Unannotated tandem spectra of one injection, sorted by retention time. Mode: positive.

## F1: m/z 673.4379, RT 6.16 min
359.2165,"1000"
360.2220,"255"
337.2363,"153"
341.2036,"144"
245.1144,"115"
191.0675,"112"
231.0983,"81"
257.1064,"75"
361.2280,"69"
357.1539,"60"
357.1938,"54"
250.1500,"49"
338.2349,"45"
197.0956,"44"

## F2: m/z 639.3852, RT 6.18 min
553.2964,"1000"
554.3069,"540"
271.1536,"515"
339.2445,"460"
337.2303,"380"
199.0946,"374"
359.2125,"368"
419.2198,"368"
257.1069,"350"
321.2369,"350"
184.1048,"344"
129.8265,"331"
346.2409,"325"
570.5165,"319"

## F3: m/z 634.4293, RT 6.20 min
319.2241,"1000"
617.4250,"278"
320.2255,"272"
133.0846,"176"
337.2383,"168"
248.2109,"159"
618.4163,"122"
291.2314,"114"
317.2091,"111"
359.2249,"107"
247.2102,"106"
353.1975,"95"
371.2043,"93"
335.2543,"90"

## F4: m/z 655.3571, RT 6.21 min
337.2332,"1000"
235.1296,"815"
338.2361,"633"
236.1327,"241"
341.2050,"185"
339.2398,"161"
237.1326,"69"
345.2377,"54"
342.2074,"52"
653.3786,"52"
300.1702,"48"
248.0362,"47"
223.1409,"46"
337.3005,"46"

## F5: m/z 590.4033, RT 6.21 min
279.2302,"1000"
469.2464,"532"
177.0900,"447"
428.9155,"411"
177.1244,"397"
247.2058,"369"
277.2219,"348"
347.1682,"348"
429.2948,"348"
215.0902,"340"
147.0818,"333"
149.0957,"333"
176.0269,"333"
185.1565,"333"

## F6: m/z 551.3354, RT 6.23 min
465.2447,"1000"
257.1039,"582"
425.2103,"568"
155.0682,"539"
185.0782,"518"
210.0909,"511"
243.1121,"504"
199.0963,"440"
405.6525,"440"
142.0822,"397"
466.2455,"383"
111.0474,"376"
125.0571,"376"
287.1404,"376"

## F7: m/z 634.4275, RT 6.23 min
319.2234,"1000"
320.2279,"134"
337.2384,"83"
617.4252,"77"
235.1339,"65"
338.2487,"57"
317.2127,"51"
450.1974,"50"
285.1442,"43"
553.3019,"39"
319.0139,"35"
253.1259,"35"
247.2047,"34"
303.1672,"34"

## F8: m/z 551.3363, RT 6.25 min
465.2471,"1000"
425.2108,"832"
199.0958,"625"
466.2466,"517"
156.0732,"428"
200.0995,"409"
287.1443,"379"
209.0568,"281"
526.1247,"276"
260.1089,"271"
337.3047,"271"
357.2438,"271"
186.8586,"261"
243.9508,"261"

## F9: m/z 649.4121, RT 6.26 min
337.2365,"1000"
338.2377,"292"
353.2016,"238"
235.1297,"215"
335.1880,"129"
507.2950,"96"
334.8675,"92"
354.2076,"92"
159.0822,"86"
319.2195,"86"
371.2122,"86"
312.1944,"81"
468.2364,"79"
165.0526,"76"

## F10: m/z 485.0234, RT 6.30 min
449.0658,"1000"
447.0703,"977"
483.0468,"571"
450.0687,"389"
448.0706,"293"
359.2239,"211"
451.0622,"202"
134.0894,"181"
383.1571,"154"
143.0267,"143"
170.0952,"126"
206.9990,"126"
452.0586,"126"
453.0863,"122"

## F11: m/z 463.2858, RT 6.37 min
134.0962,"1000"
208.9956,"690"
219.0927,"655"
207.0020,"548"
242.9740,"513"
337.1573,"462"
180.9955,"421"
377.1848,"381"
199.0928,"376"
143.0223,"371"
244.9708,"355"
156.0967,"335"
146.9784,"310"
367.2122,"289"

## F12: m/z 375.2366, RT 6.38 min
107.0861,"1000"
219.1252,"918"
163.0499,"902"
199.0170,"869"
359.2134,"869"
336.1978,"853"
332.1524,"820"
309.1004,"804"
163.1465,"755"
372.7166,"755"
205.8777,"738"
211.0670,"738"
205.1075,"722"
187.1142,"705"

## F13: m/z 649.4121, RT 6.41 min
337.2335,"1000"
207.0984,"476"
338.2400,"247"
235.1298,"124"
507.2892,"107"
353.1981,"97"
332.2282,"91"
331.2218,"86"
208.1004,"72"
354.1994,"61"
336.1911,"53"
335.1880,"46"
584.3218,"37"
340.1722,"37"

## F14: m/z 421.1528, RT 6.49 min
419.2760,"1000"
415.1820,"148"
419.1962,"136"
384.1963,"121"
352.0276,"100"
149.0621,"99"
297.0554,"99"
290.1266,"93"
398.6575,"93"
158.9646,"92"
342.0109,"90"
353.1973,"90"
380.1657,"90"
81.9334,"88"

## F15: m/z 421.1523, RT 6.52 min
419.2771,"1000"
419.1819,"203"
378.8471,"127"
323.1936,"115"
370.6759,"110"
407.4546,"91"
258.1484,"83"
416.2143,"83"
403.1696,"80"
109.0267,"78"
357.0107,"77"
295.1784,"74"
183.1018,"72"
375.2070,"72"

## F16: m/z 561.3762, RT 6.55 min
254.1197,"1000"
331.2183,"888"
189.0874,"700"
449.2091,"675"
279.0471,"625"
338.2402,"625"
225.1250,"612"
231.1366,"600"
512.1671,"600"
366.2323,"575"
213.0519,"563"
322.1491,"550"
502.5073,"550"
356.0141,"525"

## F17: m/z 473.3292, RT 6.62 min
471.2416,"1000"
188.1089,"892"
115.9980,"846"
312.1479,"846"
455.2314,"846"
211.0869,"785"
471.7343,"785"
350.1804,"739"
430.2061,"708"
468.2267,"708"
204.9305,"692"
212.8515,"692"
266.1319,"692"
113.0992,"677"

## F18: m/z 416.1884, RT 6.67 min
303.2277,"1000"
337.2205,"971"
413.2750,"869"
151.1124,"855"
141.0466,"841"
401.2520,"811"
224.1295,"797"
98.0609,"739"
249.1883,"739"
331.2285,"725"
335.1927,"710"
341.2078,"696"
214.0587,"652"
297.2781,"652"

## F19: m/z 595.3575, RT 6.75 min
297.2394,"1000"
298.2435,"305"
323.2188,"99"
299.2457,"70"
420.2071,"66"
297.1513,"52"
563.3622,"49"
158.9695,"48"
283.2290,"48"
572.1013,"48"
231.1676,"45"
251.0769,"45"
315.2296,"45"
358.1512,"45"

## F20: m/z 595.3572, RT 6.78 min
297.2396,"1000"
226.9613,"200"
298.2397,"190"
593.2778,"128"
297.0449,"126"
261.1629,"117"
295.3187,"98"
335.2175,"98"
129.0681,"96"
161.0589,"94"
592.3262,"94"
511.7859,"87"
249.0093,"85"
296.3079,"85"

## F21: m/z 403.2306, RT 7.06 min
328.6977,"1000"
364.8744,"1000"
121.0854,"981"
163.1160,"981"
280.7321,"924"
234.0445,"905"
293.1744,"905"
107.0511,"868"
292.1224,"868"
170.9576,"849"
323.2264,"849"
385.0735,"849"
131.0902,"830"
236.9978,"830"

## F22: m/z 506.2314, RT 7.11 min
177.0923,"1000"
504.3087,"1000"
288.9240,"987"
446.9301,"936"
393.9531,"846"
371.2627,"820"
382.2039,"808"
149.0955,"731"
207.0555,"718"
226.9650,"718"
90.1187,"693"
469.3770,"693"
264.9837,"680"
399.1817,"667"

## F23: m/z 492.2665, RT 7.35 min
456.3081,"1000"
288.9203,"424"
457.3191,"420"
241.1366,"240"
301.1575,"240"
426.1427,"236"
373.1358,"224"
388.1691,"224"
449.8769,"220"
239.1013,"212"
438.3398,"212"
453.3025,"204"
257.1134,"200"
363.2078,"196"

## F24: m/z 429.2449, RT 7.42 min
226.9533,"1000"
414.3216,"823"
393.8646,"765"
373.2216,"721"
149.0575,"691"
367.2137,"691"
408.0545,"691"
163.1141,"677"
210.1465,"677"
388.6802,"677"
320.2534,"662"
232.9263,"647"
349.2035,"647"
359.2220,"632"

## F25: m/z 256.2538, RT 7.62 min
178.9863,"1000"
116.0798,"875"
220.0840,"859"
247.1067,"750"
180.9458,"734"
163.8719,"703"
224.1324,"687"
112.0859,"672"
129.9559,"672"
243.0534,"656"
189.1617,"609"
231.0646,"609"
128.9527,"594"
214.0499,"594"

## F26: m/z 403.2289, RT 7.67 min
335.2502,"1000"
401.2313,"1000"
320.1492,"711"
365.2209,"684"
270.9985,"658"
161.0336,"618"
310.9159,"618"
363.3369,"618"
165.0510,"605"
383.6811,"605"
372.2523,"592"
371.1550,"579"
271.1361,"566"
128.0594,"553"

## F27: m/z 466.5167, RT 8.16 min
353.2641,"1000"
463.2850,"949"
398.9117,"898"
425.7367,"881"
424.2270,"864"
243.2150,"763"
372.0953,"763"
337.2503,"746"
381.3284,"746"
464.3094,"746"
135.0413,"729"
399.8344,"729"
405.1966,"729"
421.0195,"712"

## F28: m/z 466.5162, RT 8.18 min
127.1468,"1000"
178.9784,"943"
129.9151,"924"
375.0724,"887"
217.0009,"868"
262.9252,"868"
419.1715,"868"
463.2734,"868"
339.1533,"830"
151.1002,"811"
451.4321,"811"
335.9102,"792"
351.2884,"792"
464.3606,"792"

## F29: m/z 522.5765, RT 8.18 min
499.9915,"1000"
219.1020,"878"
323.2226,"848"
300.1571,"787"
436.1554,"773"
254.2941,"727"
450.4896,"727"
520.3234,"727"
351.9937,"696"
436.8955,"696"
326.2764,"667"
469.7711,"667"
327.2386,"651"
270.3075,"636"

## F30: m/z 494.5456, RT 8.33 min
288.9227,"1000"
413.1841,"420"
443.7493,"384"
460.0916,"384"
461.4073,"377"
156.0874,"355"
220.9353,"355"
492.8141,"348"
158.9673,"333"
226.9472,"333"
288.9722,"326"
359.0980,"319"
444.1728,"319"
363.2203,"312"

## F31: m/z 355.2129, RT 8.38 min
220.9359,"1000"
276.3128,"514"
289.1144,"514"
180.9919,"505"
335.3039,"505"
335.9293,"486"
116.9846,"467"
278.1087,"467"
314.2982,"457"
344.9807,"457"
162.1345,"438"
183.1401,"429"
167.1058,"419"
291.2570,"400"

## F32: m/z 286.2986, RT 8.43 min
284.2923,"1000"
220.9363,"235"
262.2545,"235"
245.9820,"211"
149.1326,"203"
233.0900,"195"
187.9186,"191"
232.0460,"187"
268.2995,"187"
284.2645,"187"
55.0168,"179"
249.1068,"179"
284.1979,"167"
240.8496,"163"

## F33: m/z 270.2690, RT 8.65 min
129.9901,"1000"
259.1154,"948"
236.1720,"845"
111.1169,"776"
146.0717,"759"
220.0931,"741"
240.9640,"741"
116.1035,"724"
193.1185,"724"
227.2060,"724"
133.1011,"707"
217.0949,"707"
256.1479,"690"
264.1433,"672"

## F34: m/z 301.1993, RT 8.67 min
258.2502,"1000"
257.2450,"477"
240.2412,"273"
138.9730,"154"
139.1091,"154"
179.1086,"151"
287.1574,"148"
257.1357,"145"
259.2494,"145"
263.1959,"140"
125.1462,"137"
299.1405,"134"
276.2588,"131"
298.9894,"128"

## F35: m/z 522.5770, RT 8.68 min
402.2808,"1000"
207.0875,"885"
519.8304,"803"
320.8651,"770"
365.2739,"770"
223.1085,"738"
479.8178,"738"
318.1296,"721"
485.2955,"721"
384.1059,"705"
308.1636,"689"
425.2147,"689"
141.0806,"672"
166.0470,"672"

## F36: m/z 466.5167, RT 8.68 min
117.8467,"1000"
464.3214,"825"
148.9452,"807"
242.2869,"772"
255.0687,"772"
445.3002,"772"
235.0779,"737"
301.2045,"737"
442.1855,"737"
464.1474,"719"
355.1479,"702"
314.7418,"684"
425.1531,"684"
307.1548,"649"

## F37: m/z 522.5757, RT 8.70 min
270.3128,"1000"
310.1828,"554"
492.8170,"489"
214.0906,"478"
275.8985,"467"
443.1612,"457"
306.9143,"446"
383.6615,"446"
314.2090,"435"
520.4363,"435"
158.9643,"413"
453.1584,"402"
497.7863,"402"
226.9506,"391"

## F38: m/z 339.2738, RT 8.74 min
331.2120,"1000"
263.1638,"816"
257.2470,"615"
303.2472,"606"
280.1492,"541"
240.9914,"523"
294.2286,"514"
280.2225,"495"
312.2366,"486"
337.2368,"468"
146.9772,"449"
201.0780,"449"
204.9851,"449"
107.0883,"441"

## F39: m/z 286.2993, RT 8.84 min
284.2941,"1000"
100.9333,"59"
141.1661,"54"
268.3030,"54"
251.1055,"52"
257.2528,"52"
160.1285,"49"
172.0919,"48"
253.2260,"47"
186.1768,"43"
269.1021,"42"
274.1465,"42"
90.9770,"41"
164.9490,"41"

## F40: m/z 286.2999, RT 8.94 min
284.2942,"1000"
280.1832,"412"
220.9372,"364"
121.1012,"284"
206.8934,"262"
273.2280,"262"
97.1037,"251"
268.0912,"241"
131.0907,"235"
268.3096,"235"
274.9084,"235"
132.0014,"230"
239.2281,"230"
274.2258,"214"

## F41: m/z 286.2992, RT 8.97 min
284.2950,"1000"
220.9336,"407"
202.1714,"258"
243.0349,"222"
97.1074,"204"
257.1902,"190"
284.2581,"190"
207.2079,"185"
284.3272,"185"
273.1454,"176"

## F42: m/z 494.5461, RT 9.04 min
226.9498,"1000"
288.9218,"850"
492.8351,"654"
492.5546,"484"
224.9556,"412"
158.9660,"392"
360.8303,"386"
121.0418,"353"
472.9123,"346"
383.2140,"320"
463.7904,"320"
332.2183,"314"
409.6673,"314"
424.8993,"314"

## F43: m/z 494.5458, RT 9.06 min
226.9517,"1000"
288.9242,"759"
381.2952,"565"
158.9595,"382"
362.9335,"376"
491.4402,"365"
356.9105,"353"
453.1929,"341"
382.3025,"335"
384.3171,"335"
232.1339,"318"
242.2823,"312"
470.2416,"300"
147.0450,"288"

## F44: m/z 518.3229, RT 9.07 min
276.0833,"1000"
515.3913,"716"
311.9522,"409"
291.0764,"386"
422.9735,"370"
148.0327,"354"
501.3053,"354"
278.0915,"346"
383.0814,"339"
226.9509,"323"
359.8179,"323"
158.9645,"315"
311.9241,"315"
222.0607,"307"

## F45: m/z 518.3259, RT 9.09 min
235.1320,"1000"
515.3442,"798"
236.1719,"730"
483.2862,"703"
487.2405,"676"
221.0624,"662"
158.9620,"635"
148.0361,"608"
318.8725,"554"
143.0735,"541"
492.1773,"514"
139.0178,"473"
165.1688,"473"

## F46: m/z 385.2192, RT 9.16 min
383.2233,"1000"
383.2751,"851"
383.4359,"824"
159.1176,"757"
348.8794,"757"
156.9685,"703"
246.8504,"608"
287.1208,"581"
365.3201,"581"
347.3310,"567"
382.3033,"513"
321.1616,"487"
344.1302,"487"
141.0478,"473"

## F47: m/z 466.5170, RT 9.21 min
442.0023,"1000"
207.0999,"800"
242.2977,"700"
385.2426,"671"
305.1777,"643"
150.1064,"628"
358.1554,"628"
212.2315,"614"
172.9388,"600"
226.9511,"600"
456.3848,"586"
384.8443,"571"
107.9676,"557"
425.1828,"514"

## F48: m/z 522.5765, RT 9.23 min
467.0663,"1000"
519.7812,"956"
133.0872,"883"
383.2176,"809"
350.8894,"750"
386.0199,"721"
221.1068,"706"
244.9280,"677"
364.6850,"677"
226.9478,"662"
288.9276,"662"
442.7176,"662"
514.3689,"662"
519.3105,"662"

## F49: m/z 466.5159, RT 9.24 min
462.1675,"1000"
308.7442,"810"
214.2597,"793"
401.2083,"775"
243.2956,"741"
242.2816,"724"
256.2623,"707"
385.2461,"690"
199.9956,"655"
232.8985,"655"
401.9461,"621"
450.5065,"604"

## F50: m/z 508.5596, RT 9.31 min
288.9207,"1000"
371.1618,"923"
306.8936,"868"
472.9045,"681"
213.1634,"626"
493.4769,"615"
348.1889,"604"
149.0696,"571"
469.1555,"571"
324.8461,"560"
378.9062,"538"
371.2403,"527"
494.3659,"527"
169.0485,"516"

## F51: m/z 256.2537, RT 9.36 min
216.8952,"1000"
226.0762,"947"
216.8454,"930"
236.1686,"895"
122.0576,"877"
131.0448,"877"
188.9811,"860"
240.2691,"789"
254.2210,"755"
236.0891,"737"
74.0961,"719"
190.1127,"702"
208.1658,"684"
181.1011,"667"

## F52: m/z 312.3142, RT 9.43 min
175.9499,"1000"
227.9535,"778"
310.1588,"750"
279.2511,"722"
107.9656,"708"
255.8327,"694"
227.1970,"611"
309.9206,"611"
310.3101,"611"
232.8957,"597"
273.7776,"569"
268.9541,"555"
301.1305,"555"
310.2815,"555"

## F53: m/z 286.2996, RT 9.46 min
220.9337,"1000"
263.9498,"774"
261.0158,"643"
219.0968,"608"
268.3034,"595"
107.9699,"560"
248.8844,"560"
272.0488,"560"
176.0041,"548"
266.2536,"536"
139.1120,"512"
207.1370,"512"
284.2993,"488"
225.1443,"476"

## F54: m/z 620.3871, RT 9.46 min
618.4401,"1000"
617.9301,"793"
617.4230,"604"
226.9524,"595"
297.8283,"538"
332.8253,"490"
584.9213,"481"
158.9624,"472"
483.7643,"472"
574.3518,"472"
188.0309,"462"
523.6100,"462"
490.3523,"453"
551.7195,"453"

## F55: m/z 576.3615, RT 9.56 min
574.4047,"1000"
511.2998,"968"
276.0641,"871"
573.3606,"839"
380.2777,"823"
505.3324,"806"
511.9165,"791"
294.9461,"742"
546.0624,"710"
574.3598,"694"
555.1450,"678"
565.9868,"678"
199.1241,"661"
442.8726,"661"

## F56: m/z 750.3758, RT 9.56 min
709.3799,"1000"
711.3806,"538"
710.3848,"376"
712.3867,"313"
226.9466,"137"
709.3027,"85"
713.3918,"78"
712.0132,"70"
530.7412,"68"
549.8218,"68"
709.5889,"68"
293.2124,"66"
492.3095,"65"
631.3625,"65"

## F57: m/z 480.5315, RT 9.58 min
207.1310,"1000"
376.8788,"939"
373.8713,"755"
444.0801,"755"
155.0150,"715"

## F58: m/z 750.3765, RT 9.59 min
709.3804,"1000"
711.3804,"414"
710.3798,"339"
712.3785,"151"
695.3444,"72"
522.5912,"66"
693.3416,"59"
654.3187,"48"
494.5027,"47"
711.6376,"47"
409.2410,"41"
713.3852,"40"
462.9856,"39"
671.0167,"39"

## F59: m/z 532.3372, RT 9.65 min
530.5262,"1000"
226.9500,"515"
453.7778,"289"
474.7578,"244"
530.3876,"202"
485.2525,"195"
475.7340,"185"
188.1041,"167"
490.8139,"167"
522.3663,"167"
381.2917,"164"
456.8352,"164"
463.9149,"164"
406.2428,"160"

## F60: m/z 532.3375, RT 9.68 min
530.5237,"1000"
529.3109,"386"
530.3788,"350"
521.8690,"301"
465.2116,"285"
529.8864,"285"
135.0646,"228"
158.9650,"223"
398.9043,"215"
402.3019,"207"
456.0450,"207"
341.3380,"203"
276.1588,"199"
226.9476,"195"

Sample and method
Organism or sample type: Cyanobacteria
Mass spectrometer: maXis
Preparation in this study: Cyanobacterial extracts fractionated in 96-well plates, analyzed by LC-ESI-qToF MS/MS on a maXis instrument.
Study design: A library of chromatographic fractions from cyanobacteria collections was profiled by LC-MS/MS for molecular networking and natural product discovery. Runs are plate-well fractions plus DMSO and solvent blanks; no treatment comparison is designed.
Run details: method: LC-ESI-qToF MS/MS, maXis
Data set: Cyanobacteria
